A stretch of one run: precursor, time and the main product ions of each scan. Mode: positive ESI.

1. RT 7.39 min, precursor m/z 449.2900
163.1490 90
186.1023 78
189.0928 123
203.1080 100
254.1923 33
285.1873 206
285.1995 82
301.1653 35
305.1390 40
345.2110 35
381.2804 81
395.2435 42
409.3136 1000
410.3100 76
410.3332 130
412.3131 32

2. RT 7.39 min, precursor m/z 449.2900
51.9747 41
79.0600 46
147.0776 47
148.0882 55
149.0619 168
149.1411 55
159.0793 74
169.0965 41
177.0925 55
202.0963 71
217.1238 93
219.2142 41
265.1907 47
267.1648 55
267.1811 130
283.1628 223
285.1724 41
285.1851 60
289.2038 47
308.2397 52
328.7634 47
329.2130 49
376.2774 44
381.2796 66
381.2982 83
381.3151 99
382.3227 49
391.2958 58
409.3029 1000
409.3217 408
410.3098 170
410.3283 168
411.3114 113
415.3052 113
420.4076 82
422.3036 71

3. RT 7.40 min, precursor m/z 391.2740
121.0588 284
135.1242 203
147.1175 324
168.1006 351
174.1012 365
183.1211 743
185.0806 351
193.0878 473
206.0983 242
215.1575 212
216.1401 392
218.1080 230
223.1443 230
239.2438 392
241.1169 311
241.1541 581
241.1882 243
244.1998 230
249.1698 730
251.1358 297
261.1573 432
266.1684 378
267.1724 1000
268.1873 635
271.1768 307
285.2560 662
293.2010 392
307.2090 243
321.2152 270
333.2529 554
348.2740 635
349.3068 230
361.2709 230
363.3084 324
373.2839 222
375.2993 270

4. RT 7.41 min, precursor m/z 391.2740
107.0851 380
115.0532 423
121.1041 606
146.0999 409
149.0641 521
149.1305 282
176.1510 577
183.1232 570
194.1089 493
211.1439 268
215.1377 592
237.1632 352
241.1521 423
249.1613 296
253.2015 366
267.1712 310
268.1832 296
271.1656 894
271.1995 352
275.1874 507
280.2195 507
282.0956 352
303.2230 1000
307.2180 351
319.2096 352
321.0994 282
323.2315 282
325.2551 662
335.2369 394
347.2831 394
348.2367 324
349.2967 521
354.3770 761
374.3058 521
375.2387 394
375.2912 409

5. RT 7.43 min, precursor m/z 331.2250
101.9445 238
133.0967 333
148.0826 222
169.1035 222
175.1133 333
177.1298 299
199.0769 266
199.1247 460
209.0772 1000
209.1378 302
211.1328 206
223.8826 365
267.1246 492

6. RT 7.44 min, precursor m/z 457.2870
95.0894 1000
105.0720 548
123.0507 589
133.1076 246
161.1231 562
165.0517 219
169.0966 288
173.1495 397
199.1159 219
200.1388 246
201.0973 288
233.2352 384
237.1523 260
241.1525 767
251.1783 411
253.1512 589
261.1468 767
265.1546 274
266.0072 329
281.2255 260
297.1514 246
297.1826 356
383.2730 315
393.2795 945
398.2958 329
408.2955 658
409.3034 384
411.3381 342
415.3249 479
420.2673 288
439.2838 425
439.3671 315
440.2728 411
440.3573 384
441.1228 233
443.2795 356

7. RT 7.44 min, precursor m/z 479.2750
86.0941 206
109.1037 429
203.1822 381
221.1451 365
254.2398 397
258.1065 222
265.1867 413
281.1584 222
324.2374 381
337.9325 445
354.2484 270
369.3928 286
406.1140 222
407.2222 286
407.2911 270
420.3124 429
422.3412 429
436.2296 302
437.2897 349
439.3201 397
447.1333 1000
451.3001 238
460.3519 254

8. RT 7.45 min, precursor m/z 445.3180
93.0743 125
135.1188 94
147.0828 231
152.0541 106
173.0932 96
175.0751 114
189.0965 88
224.1215 164
230.1217 109
230.1929 117
239.1766 140
241.1263 117
245.1542 96
257.1879 156
258.1889 91
273.1712 108
279.2080 163
283.1736 166
285.1839 514
286.1784 148
296.2102 127
311.2326 119
340.2287 112
353.2970 129
354.3042 106
371.2155 96
381.3047 253
382.3152 114
389.2933 104
391.3135 101
409.3098 1000
410.3141 460
415.2436 156
427.3214 200
438.5173 117
445.3209 584

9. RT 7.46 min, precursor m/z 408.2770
95.0870 102
119.0858 120
121.0689 107
145.1055 99
163.1521 135
173.0958 178
175.0759 123
209.1320 110
227.1448 105
229.1571 100
255.1411 188
265.1598 137
267.1734 755
268.1681 145
281.1521 1000
282.1492 125
282.1644 180
283.1604 121
285.1804 102
338.2262 117
391.2952 387
392.3026 122

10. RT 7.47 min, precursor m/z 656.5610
113.0981 84
210.0648 115
218.0702 133
234.0764 169
244.0885 80
248.8084 116
264.0351 129
280.1555 119
281.1533 204
337.2648 84
351.2505 1000
352.2542 164
361.2234 82
361.2375 114
383.2398 205
399.2428 316
406.3241 138
445.3002 249
445.3987 120
446.3026 89
468.3951 164
478.3345 373
481.3127 138
502.3311 280
514.2748 302
579.3688 111
594.3478 84
594.4006 182
597.4489 84
619.5941 147
625.3959 138
625.4234 443
632.4182 142
639.4030 169

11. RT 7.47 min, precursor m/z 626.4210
83.0875 242
107.0869 81
157.0917 77
177.1623 74
187.1536 84
195.0945 68
197.1293 100
198.0895 81
213.1735 65
235.1370 93
250.0647 207
251.1590 97
251.1748 142
253.1914 116
289.1784 77
293.2243 100
294.2154 71
308.2424 81
311.2318 103
311.2714 74
318.2471 165
357.1920 171
377.3217 1000
378.3168 313
402.1855 94
413.2712 89
413.2842 104
432.2915 107
439.0544 197
491.1904 74
519.1282 81
566.3685 184
582.3530 77
584.3546 90
585.4476 416
607.1832 77

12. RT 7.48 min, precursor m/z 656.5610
117.0580 116
120.0834 108
190.0941 93
193.1571 166
248.0910 147
249.1606 166
262.0666 70
275.2381 77
280.2535 68
280.2682 94
282.1610 93
289.0789 93
306.2593 89
319.2255 151
321.2097 77
323.2657 112
344.2614 73
351.2485 1000
352.2424 193
357.1606 135
376.2626 70
394.3109 143
398.2101 85
429.3837 73
445.3211 128
457.3224 81
495.2407 139
499.3124 81
579.3903 62
597.4573 162
615.3823 112
640.4081 66

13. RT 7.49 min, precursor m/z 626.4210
109.0652 77
109.0965 147
111.0429 140
121.1003 129
128.9926 181
144.1073 103
154.0850 81
184.1176 122
184.1660 88
199.1487 122
209.1229 199
211.1453 107
237.1709 140
250.0689 731
253.1856 169
257.2333 162
285.2366 435
293.2222 125
294.2323 96
297.2457 119
297.2673 88
301.2311 136
307.2406 170
310.0575 81
329.2309 114
345.1549 103
349.2316 151
377.3028 375
377.3251 1000
378.3221 739
395.3344 77
413.2847 107
432.2921 103
523.1797 88
523.4250 571
548.3612 77

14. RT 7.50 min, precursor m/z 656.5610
135.1035 156
193.0485 156
199.1463 270
234.0777 170
239.2468 241
250.0881 248
275.1867 177
280.1429 170
317.2108 142
351.2489 1000
352.2454 426
375.2375 376
376.2507 270
377.2912 128
394.3228 681
402.3128 227
409.1876 170
409.3094 170
428.2626 142
444.0917 234
455.3318 213
492.2725 298
526.3784 163
589.2116 305
590.5297 191
597.4621 220
598.4449 227
617.3320 135
625.4096 376
626.3545 128
637.5904 206
639.3701 213
654.4935 135

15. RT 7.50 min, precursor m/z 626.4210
184.1617 103
197.1259 169
201.0451 120
211.1424 335
213.1689 149
245.2240 82
248.2401 87
250.0693 974
251.1732 281
252.0806 178
252.1862 298
253.1955 157
260.1219 174
265.1964 99
293.2320 211
295.1102 132
297.2511 116
300.0470 157
357.2786 132
377.3218 1000
378.3227 259
397.2965 87
401.1263 91
407.1797 190
417.2732 128
435.0757 87
461.3541 87
496.3059 87
509.0611 87
515.3760 120
585.3602 207
586.4805 87
588.3582 91
608.5733 87
609.5170 120
626.4160 179

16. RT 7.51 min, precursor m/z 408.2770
83.0848 363
105.0713 354
123.1155 279
133.1039 610
135.0793 319
159.0854 346
161.0978 591
163.1582 345
171.0790 477
198.1324 607
199.1087 298
199.1486 332
209.1365 253
217.2008 337
226.1778 490
227.1205 319
249.1671 333
253.1525 319
253.1800 411
255.1747 1000
265.1581 245
267.1731 333
269.1902 269
279.1687 337
281.1535 302
283.1678 280
284.1743 363
285.1860 398
287.2045 556
307.2162 333
309.2115 241
315.2215 328
379.3018 763
391.2910 972
392.3056 424
393.3102 367

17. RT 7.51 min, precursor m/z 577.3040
67.0553 359
95.0810 709
95.0886 253
201.1250 279
223.1792 412
231.2157 319
247.2385 305
261.2255 359
262.2497 608
262.2650 284
264.2669 252
280.2690 292
281.0607 544
298.2819 252
316.2742 836
320.2564 319
363.7908 239
376.1243 252
381.2689 359
418.2192 252
448.0701 265
470.3675 239
515.3196 385
518.3940 650
530.4518 385
537.3669 903
538.3118 757
542.4717 704
544.3782 279
548.3160 279
559.4736 425
560.4800 259
560.5098 1000
560.5366 738
561.5080 770
575.5002 705

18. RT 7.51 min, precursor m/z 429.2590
105.0752 228
121.0996 266
123.1159 684
162.1097 215
166.1669 278
172.0820 316
173.0757 240
174.1051 206
187.1287 443
205.1268 1000
233.1357 241
241.1847 393
243.2032 203
250.1661 266
258.1885 456
268.1823 228
275.1421 203
285.2039 848
286.1758 278
286.1966 215
292.1834 342
301.1824 203
312.2359 190
321.2177 228
331.1371 646
340.2461 317
365.3241 317
371.2583 203
373.2902 228
375.2088 367
382.3237 266
385.1514 253
389.2116 456
391.0913 507
391.2999 709
393.3050 354

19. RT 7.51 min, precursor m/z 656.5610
145.1049 283
148.1230 252
149.1300 364
229.1565 212
234.0664 505
248.0820 343
250.0732 303
251.1786 182
268.1833 172
271.1655 212
280.1591 576
307.2274 404
319.2138 777
351.2418 636
375.3062 192
376.2946 182
379.2513 242
409.3061 172
445.3156 212
469.2308 232
568.3487 172
593.4187 202
597.4478 1000
598.4265 202
620.4797 172
623.5135 495
625.3460 434
628.3842 303
629.6932 202
638.5839 172
640.4293 222
640.5720 192
641.3256 273

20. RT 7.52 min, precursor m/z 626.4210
81.0678 112
184.1565 101
193.0566 97
195.0481 177
229.1342 109
239.1767 109
250.0605 187
252.0772 334
252.1095 314
265.1665 129
275.1878 114
285.2432 157
291.2614 97
293.2314 153
323.1927 157
326.2276 97
349.2458 109
360.2082 97
367.0809 117
377.3104 269
377.3242 1000
378.3267 400
378.4035 109
384.1219 149
407.0800 181
427.3360 358
445.3168 173
515.3867 105
561.4975 97
565.3088 137
566.3653 298
569.4071 149
570.4081 97
593.3512 101
594.3813 129
595.3878 105

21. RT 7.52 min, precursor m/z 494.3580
214.1419 50
214.1527 11
245.0921 12
274.1468 17
292.1362 10
302.1711 8
350.3087 14
355.2287 58
355.4294 11
356.2401 16
369.2325 10
370.2357 15
396.2622 14
401.2258 25
410.2690 14
415.2867 14
424.2878 53
425.2856 16
437.0243 11
449.3620 19
452.3028 9
453.2994 53
457.2878 39
460.3575 8
461.3623 9
476.3518 37
477.3474 10
480.3563 20
494.3635 1000

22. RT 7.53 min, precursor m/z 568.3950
83.0093 76
83.0869 69
84.0771 76
177.1150 118
177.1506 79
183.1154 69
187.1454 95
192.0603 151
236.1539 121
245.2245 75
253.1969 167
266.2938 292
293.2390 169
294.2295 98
295.9759 230
309.0817 177
377.3173 1000
378.3154 233
378.3468 301
386.3125 98
389.3328 72
427.2875 72
430.2047 72
468.3245 85
481.3865 72
509.3085 89
526.3613 102
527.3204 127
527.3425 182
528.2905 92
528.3552 125
529.3194 108
529.4111 128
531.3258 98
551.5464 90
568.3925 242

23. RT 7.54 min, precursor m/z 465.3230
95.0844 299
105.0732 266
109.1091 634
122.0438 376
149.9989 1000
169.1027 322
173.0990 290
179.0817 462
185.1375 311
230.1124 269
265.1448 568
273.0360 538
274.1852 226
285.2242 527
287.1706 301
289.1205 344
297.2615 624
298.0932 215
306.2830 322
337.2399 398
342.1996 333
364.1414 269
371.2641 527
377.2174 441
378.8387 473
387.2025 214
396.2979 312
419.2654 344
423.1015 215
423.1813 258
423.2987 393
423.3205 633
425.3096 387
426.3367 215
427.3158 355
436.2915 215

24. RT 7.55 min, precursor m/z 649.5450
81.0701 455
119.0806 189
119.0923 156
147.1140 544
151.1135 161
183.1252 132
224.0829 293
251.1846 568
293.2346 185
313.1640 269
317.2095 126
318.1329 155
337.2382 628
354.2393 138
377.2973 197
377.3210 1000
378.3334 377
393.2686 132
394.2531 126
406.3207 143
496.3610 126
502.3464 155
519.4021 353
535.3038 203
536.3363 383
537.3519 128
538.2988 688
538.3542 203
539.3445 155
539.4387 395
550.0506 161
620.3763 126
635.4892 161
647.5423 126

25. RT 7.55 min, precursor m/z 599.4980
97.1030 385
110.0706 662
151.1001 630
159.0815 308
179.1399 398
227.1740 446
247.1644 354
247.2349 816
248.1823 416
263.2413 431
265.1584 409
279.1764 477
283.2821 292
299.2066 305
306.2762 528
306.2920 549
317.2062 338
321.2673 354
322.2743 662
324.2472 292
324.2840 523
341.1752 369
362.2365 569
375.1914 446
402.3825 277
468.2990 569
473.2829 646
490.2437 400
506.4470 554
524.3220 323
525.3716 584
541.4686 354
559.3671 385
560.4001 554
581.5336 1000

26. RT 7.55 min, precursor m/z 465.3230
69.0722 478
111.0775 300
115.0397 290
136.1146 363
149.0936 261
167.0355 229
177.0896 535
187.1445 288
225.1642 275
241.1157 275
251.1365 478
255.1458 231
269.1460 275
282.0838 246
309.1948 1000
325.2627 290
327.1150 275
333.7015 246
337.2949 305
345.2103 812
376.2715 594
378.3265 348
381.3071 232
382.2722 232
386.2456 377
391.2988 986
405.2493 319
419.2445 232
419.3336 305
424.2036 652
425.3160 507
427.3220 797
433.3079 246
437.3052 551
451.2855 464
451.3377 232

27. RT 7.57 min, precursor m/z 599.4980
93.0714 369
118.0817 369
121.0674 536
125.0952 524
125.1305 286
135.1168 429
162.1403 271
207.0557 274
243.2131 322
265.2467 405
299.1907 524
306.2848 1000
319.2444 572
321.2444 262
322.2415 572
324.2870 334
342.2516 560
378.3146 250
412.1736 250
423.1537 322
429.1649 250
455.3986 465
485.3224 262
511.3254 262
524.4436 298
542.4680 322
543.4711 465
553.3622 334
559.3875 511
562.4608 250
581.5612 465
582.4846 465
583.4493 358
584.4832 453

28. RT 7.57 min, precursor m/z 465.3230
83.0907 161
173.0989 156
201.0539 62
220.1038 80
222.1428 103
241.1310 134
245.2141 94
253.2012 76
263.1789 76
267.1743 160
268.1570 268
273.1658 89
287.1677 80
301.2657 71
315.0870 116
326.2461 85
343.1966 254
345.1963 94
353.2478 80
360.2946 85
391.2697 67
397.3190 170
405.2931 308
407.2933 210
419.2438 129
425.2875 254
425.3093 63
426.2907 228
426.8156 138
427.3121 205
428.2840 76
436.3378 241
446.3686 67
447.2927 80
447.3307 71
465.3241 1000

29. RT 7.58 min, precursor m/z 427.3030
84.0913 553
109.0974 553
161.0969 521
174.1121 526
188.1485 632
191.1701 605
195.1058 711
224.1461 869
242.1549 632
246.1569 763
251.1805 526
267.1715 974
294.2268 553
301.1714 632
301.2536 605
307.2595 500
308.0182 579
314.2755 526
343.1710 526
363.2954 948
364.2906 579
367.2948 763
376.3145 763
383.3314 500
389.0584 790
391.2916 490
394.2759 1000
395.2973 869
396.2979 948
397.3193 561
397.3377 551
401.3102 842
408.3212 684
409.3055 793
410.3241 553
412.3282 604

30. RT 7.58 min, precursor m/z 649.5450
69.0723 890
95.0810 220
149.1306 294
168.0901 275
223.1486 165
253.1912 303
274.0694 174
299.2395 165
301.1930 183
318.2449 239
335.2613 431
337.2244 312
337.2414 661
337.2779 303
338.2690 312
339.2163 459
340.2828 193
377.3178 1000
379.3198 321
393.2576 651
394.2475 219
455.1588 174
460.2008 211
462.2994 211
491.3392 211
535.1584 174
536.3312 740
539.4498 239
556.5037 193
590.3599 183
591.1605 239
592.4004 734
609.2041 193
611.3209 281
612.3254 367
633.5231 211

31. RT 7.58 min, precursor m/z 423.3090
55.0170 354
131.0883 547
167.0677 461
173.0970 375
177.1610 557
181.0928 568
203.0697 343
209.1306 729
213.1566 354
217.1526 397
237.1353 429
246.1413 643
247.1450 600
248.9873 515
253.1599 536
265.1636 1000
267.1789 686
275.1754 664
285.1941 569
290.2380 375
321.2545 354
328.1847 364
330.2840 654
337.3105 815
355.2120 504
378.2986 557
381.2689 826
381.2910 556
389.2856 407
396.0996 643
397.3052 590
405.3095 793
407.2752 387
407.2892 687
408.3055 380
409.3050 579

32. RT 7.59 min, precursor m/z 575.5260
81.0697 312
106.0731 426
107.0860 410
109.1043 639
123.1159 295
136.1170 326
147.1138 770
149.1381 754
163.0398 670
164.1514 279
280.2587 361
295.2237 557
298.2782 656
310.1101 426
336.2766 508
351.2948 639
355.0661 656
377.2494 328
382.3042 344
391.1901 689
411.3316 312
435.3213 525
449.1490 312
463.2295 459
475.0028 295
477.3285 689
533.3262 401
535.2865 918
537.3532 1000
538.3532 705
543.3514 508
545.3972 279
547.3690 377
548.4471 492
557.3071 717
557.3325 556

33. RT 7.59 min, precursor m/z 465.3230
96.0852 354
119.0862 158
141.0686 148
194.0965 167
195.1210 305
223.1234 315
229.1206 276
251.1060 207
275.1742 404
339.2261 226
342.1780 256
345.1615 226
352.0826 167
360.2782 167
365.2826 335
385.2294 226
402.3221 256
405.2785 601
406.2732 177
406.3297 305
407.2820 286
409.3211 158
419.2535 187
423.2955 197
425.2934 1000
425.3113 841
425.3425 217
426.3008 394
427.4961 611
432.3169 217
433.2999 167
435.2809 305
436.2596 305
437.3049 157
451.2798 181
451.3606 797

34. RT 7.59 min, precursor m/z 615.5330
81.0686 134
163.1465 142
186.1203 154
189.1326 187
201.1644 240
213.1564 163
243.2138 155
255.2076 149
261.2207 177
269.2240 249
283.2260 130
337.2663 204
351.2908 143
357.2674 181
375.2861 165
377.3177 133
407.3360 235
411.3467 129
425.3380 188
433.2927 190
445.3658 140
457.3367 137
503.3795 278
505.4367 167
517.4056 193
522.3251 144
523.4543 849
524.4527 399
531.4053 327
541.4442 266
545.4164 154
579.4857 196
597.4882 1000
598.4938 548
599.4859 149
599.5209 142

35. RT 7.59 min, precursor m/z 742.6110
109.1057 33
601.5179 1000
601.7776 41
602.5231 453
603.5291 195
604.5292 65

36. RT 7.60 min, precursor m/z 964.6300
140.0719 224
251.1800 85
253.2014 104
269.1862 81
293.2307 106
295.0619 68
299.0965 87
305.0493 72
323.0951 60
324.0624 74
367.0805 542
367.2948 60
368.0812 104
377.3286 139
395.0765 1000
395.3228 84
396.0799 259
396.3357 90
435.0797 102
452.0784 95
452.0994 167
460.1107 65
491.4017 72
494.3873 89
506.1474 84
517.1146 106
534.1320 237
535.1316 92
535.3222 113
536.1400 60
552.1514 89
630.5093 127
681.3538 88
683.6638 68
685.3527 111
699.4471 60

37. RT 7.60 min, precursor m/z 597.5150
81.0744 274
95.0911 176
131.0844 368
133.0952 324
147.1181 151
171.1151 222
175.1524 255
183.1171 160
201.1642 491
230.2100 142
235.1401 160
247.1663 142
269.2191 156
299.2387 165
306.2809 132
318.2138 146
318.2786 142
319.2333 137
337.2772 208
351.2665 156
355.3007 341
361.2645 142
362.3043 264
365.2817 198
370.3247 132
397.3391 212
416.3551 132
429.3831 151
444.2562 396
478.4127 349
481.9884 170
505.4409 189
523.4440 1000
537.3609 231
541.4480 264
580.3781 245

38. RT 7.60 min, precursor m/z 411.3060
107.0835 220
133.1052 333
135.0837 275
136.1217 216
147.0806 248
148.9643 235
152.0440 196
161.0953 196
173.0999 262
183.1188 163
191.0999 163
192.1100 196
201.1622 209
203.1823 268
214.1317 194
229.1615 281
230.1734 294
234.1717 327
247.2545 170
252.1856 209
254.1682 163
256.1840 1000
281.1885 190
285.1772 667
287.1719 245
287.1948 523
295.2193 266
301.2752 183
309.2214 432
324.2313 176
324.2685 216
367.2894 301
379.3058 325
393.3092 537
394.3146 392
397.2729 392

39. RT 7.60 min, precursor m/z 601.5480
97.0990 145
103.1271 124
110.0950 218
121.0889 724
121.1023 157
125.0947 155
177.1682 244
181.0523 129
193.2055 249
215.1387 155
226.1658 166
245.2253 212
247.2371 197
263.2372 1000
263.3309 233
265.2489 326
303.2349 124
319.2469 161
321.2312 124
322.2819 166
323.2791 254
341.3234 129
349.2339 155
351.2435 140
373.1689 285
394.3279 176
395.1780 176
493.2876 181
521.2612 145
538.3713 129
542.3505 145
545.5042 192
546.2795 129
582.4911 145
583.4540 179

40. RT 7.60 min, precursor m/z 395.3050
105.0718 200
107.0911 295
143.0809 209
153.1314 295
157.0916 200
159.1350 209
161.1334 505
169.0901 600
177.1693 952
182.1091 227
183.1194 229
185.1319 227
194.1206 419
199.1510 533
200.1184 343
203.1773 276
213.1646 400
215.1423 400
218.1667 238
219.2165 552
222.1386 267
227.1875 324
232.1742 314
242.1207 209
245.2277 295
251.1846 362
252.1722 505
265.2027 257
282.2278 295
291.2119 267
294.2338 286
339.2498 543
376.2648 276
376.3045 257
377.3210 1000
395.3060 787

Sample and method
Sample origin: Lecanicillium psalliotae
MS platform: Xevo TQ MS
Sample: strain: H35; medium: brown rice
Study: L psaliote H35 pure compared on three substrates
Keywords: Hyperparasite fungi
